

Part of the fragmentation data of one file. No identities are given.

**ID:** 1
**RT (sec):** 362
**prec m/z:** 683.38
	54.10   7
	58.24   6
	62.58   7
	67.98   8
	77.32   7
	78.69   8
	95.73   8
	166.36   8
	221.06   10
	330.63   7
	388.97   6
	434.85   7
	465.54   7
	465.63   7
	482.35   7
	623.36   100
END

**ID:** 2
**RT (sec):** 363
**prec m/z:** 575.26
	81.29   92
	221.07   96
	273.70   99
	290.68   100
	381.55   96
	400.51   95
END

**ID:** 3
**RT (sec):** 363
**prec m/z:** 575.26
	59.75   21
	71.37   22
	93.18   25
	103.19   23
	174.03   76
	210.94   20
	289.29   32
	304.24   42
	380.16   24
	556.85   25
	557.35   25
	575.26   100
END

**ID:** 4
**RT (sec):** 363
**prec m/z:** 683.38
	51.76   3
	59.77   3
	66.26   3
	73.43   3
	86.10   3
	92.99   3
	93.16   3
	623.35   100
	683.37   26
END

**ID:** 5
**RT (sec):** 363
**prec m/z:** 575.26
	50.33   56
	53.07   56
	63.32   63
	66.55   66
	76.85   63
	86.01   75
	89.23   64
	146.76   72
	221.07   100
END

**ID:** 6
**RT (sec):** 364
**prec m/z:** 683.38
	51.19   77
	103.69   95
	127.39   89
	159.15   84
	164.04   89
	168.55   90
	209.85   93
	221.05   100
END

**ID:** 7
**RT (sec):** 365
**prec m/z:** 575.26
	55.71   100
	123.58   97
	186.09   95
END

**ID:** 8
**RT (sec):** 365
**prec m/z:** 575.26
	156.95   100
END

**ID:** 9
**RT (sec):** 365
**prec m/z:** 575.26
	52.22   11
	54.78   11
	72.05   11
	81.85   12
	174.03   14
	214.84   100
	304.26   20
	380.16   17
	429.28   13
	575.26   28
END

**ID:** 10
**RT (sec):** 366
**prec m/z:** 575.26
	60.20   14
	85.10   14
	86.11   13
	116.22   13
	145.46   14
	180.41   12
	188.47   13
	214.83   100
	304.24   15
	474.94   14
	516.49   13
	575.26   27
END

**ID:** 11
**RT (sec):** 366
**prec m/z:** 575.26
	60.91   72
	71.83   77
	119.20   80
	157.69   87
	185.30   83
	195.58   100
	231.21   87
END

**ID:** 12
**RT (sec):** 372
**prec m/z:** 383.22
	56.67   83
	61.68   86
	63.24   78
	69.57   74
	97.87   81
	126.85   79
	147.66   82
	199.26   94
	221.06   100
END

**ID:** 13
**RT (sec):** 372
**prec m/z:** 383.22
	59.38   78
	66.38   71
	72.63   77
	72.97   79
	80.34   78
	88.93   83
	154.15   83
	157.85   93
	159.07   77
	221.05   96
	259.86   100
	312.00   93
END

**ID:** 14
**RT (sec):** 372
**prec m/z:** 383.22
	56.87   14
	57.98   13
	81.95   14
	178.47   15
	216.09   100
	253.33   15
	325.21   21
	372.10   20
END
